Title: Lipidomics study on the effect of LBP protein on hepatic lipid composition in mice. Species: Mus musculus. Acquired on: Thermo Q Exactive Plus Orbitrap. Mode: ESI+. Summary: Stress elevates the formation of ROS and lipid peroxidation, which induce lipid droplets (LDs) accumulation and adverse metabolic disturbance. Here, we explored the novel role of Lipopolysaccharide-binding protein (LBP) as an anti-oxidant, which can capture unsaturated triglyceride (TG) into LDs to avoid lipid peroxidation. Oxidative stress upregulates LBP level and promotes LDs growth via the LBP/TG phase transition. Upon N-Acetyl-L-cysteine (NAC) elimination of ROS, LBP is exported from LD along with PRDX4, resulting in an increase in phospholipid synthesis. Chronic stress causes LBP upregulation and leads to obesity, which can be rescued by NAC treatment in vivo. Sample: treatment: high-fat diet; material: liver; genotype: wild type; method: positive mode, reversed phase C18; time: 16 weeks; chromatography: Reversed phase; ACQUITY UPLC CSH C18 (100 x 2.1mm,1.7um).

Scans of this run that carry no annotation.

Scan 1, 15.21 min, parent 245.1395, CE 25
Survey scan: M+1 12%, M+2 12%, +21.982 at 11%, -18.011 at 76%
81.0709 15
83.0863 19
97.1019 51
107.0863 22
111.0446 14
111.0809 11
125.0969 87
129.0549 9
133.1017 12
143.0709 10
147.1173 14
153.0918 14
167.0710 9
171.1020 12
189.1129 81
203.1286 13
227.1285 20
245.1380 100

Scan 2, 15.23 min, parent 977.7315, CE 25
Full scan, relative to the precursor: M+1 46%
181.0485 49
240.0605 34
265.1414 24
377.2664 38
459.6723 24
461.3593 98
489.3531 40
505.3506 38
533.3841 34
547.3630 64
603.4567 28
617.4392 29
631.4602 100
633.4701 24
661.4667 45
677.4556 43
740.2007 24
773.5917 25

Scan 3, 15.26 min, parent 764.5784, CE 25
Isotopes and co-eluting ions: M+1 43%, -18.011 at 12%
102.1285 100
193.2324 3
356.1583 3
544.5756 3
569.3305 4
714.3265 4

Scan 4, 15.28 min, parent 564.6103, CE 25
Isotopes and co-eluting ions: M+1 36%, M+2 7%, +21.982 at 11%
89.0604 4
133.0867 5
147.9224 2
284.2947 2
330.1952 2
523.5641 5
564.6096 100

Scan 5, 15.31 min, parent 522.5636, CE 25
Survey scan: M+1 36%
90.9772 1
270.2785 1
299.9597 1
522.5627 100

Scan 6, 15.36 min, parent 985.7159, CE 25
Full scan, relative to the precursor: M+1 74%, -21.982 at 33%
88.1130 1
227.1357 1
227.1594 1
291.2328 6
329.2483 1
331.2252 3
347.2598 4
655.4962 2
677.3458 1
677.4790 24
985.7144 100

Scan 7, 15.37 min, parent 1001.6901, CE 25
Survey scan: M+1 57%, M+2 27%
144.8871 7
168.0387 8
272.9991 6
456.0971 8
516.0646 7
682.8020 8
916.6290 9
1001.6938 100

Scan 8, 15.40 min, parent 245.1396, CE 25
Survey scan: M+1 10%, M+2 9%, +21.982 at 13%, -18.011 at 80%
81.0707 17
83.0864 20
97.1018 47
107.0865 19
111.0440 11
119.0859 12
125.0967 82
133.1022 16
135.0803 14
143.0707 14
147.1179 20
161.1335 14
163.1482 10
171.1026 18
189.1129 100
203.1280 13
227.1284 22
245.1375 100

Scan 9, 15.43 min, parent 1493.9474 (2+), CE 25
95.0862 3
99.4909 3
198.9748 4
263.2369 3
278.9415 33
296.9520 23
461.2067 3
597.1990 3
599.5060 60
600.5091 4
615.2103 3
625.5142 5
741.4468 12
797.4736 3
877.4373 53
895.4506 100
1213.7052 3
1493.9475 71

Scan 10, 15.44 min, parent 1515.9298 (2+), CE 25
99.9333 3
168.4322 4
228.2674 2
278.9432 3
461.2059 3
597.2018 9
599.5079 13
600.5150 4
617.1523 2
619.1802 9
797.4749 5
877.4346 3
899.4212 100
917.4249 6
1213.7072 7
1235.6921 15
1515.9297 88

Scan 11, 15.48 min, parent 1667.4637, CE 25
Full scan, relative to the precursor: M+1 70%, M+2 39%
91.0582 23
167.0562 17
225.0431 13
239.0966 15
285.0105 35
299.0629 55
300.0630 13
355.0710 100
356.0717 35
357.0686 20
359.0295 66
360.0301 21
361.0261 11
371.1025 18
373.0812 9
429.0904 25
430.0890 13
431.0868 9

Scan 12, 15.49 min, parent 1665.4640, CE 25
91.0583 16
167.0563 15
225.0439 13
239.0954 15
281.0528 6
285.0095 27
299.0629 47
341.0209 5
355.0710 100
355.1207 5
356.0710 7
359.0298 74
360.0257 6
371.1020 16
373.0810 8
415.0375 8
429.0898 27
445.1219 7
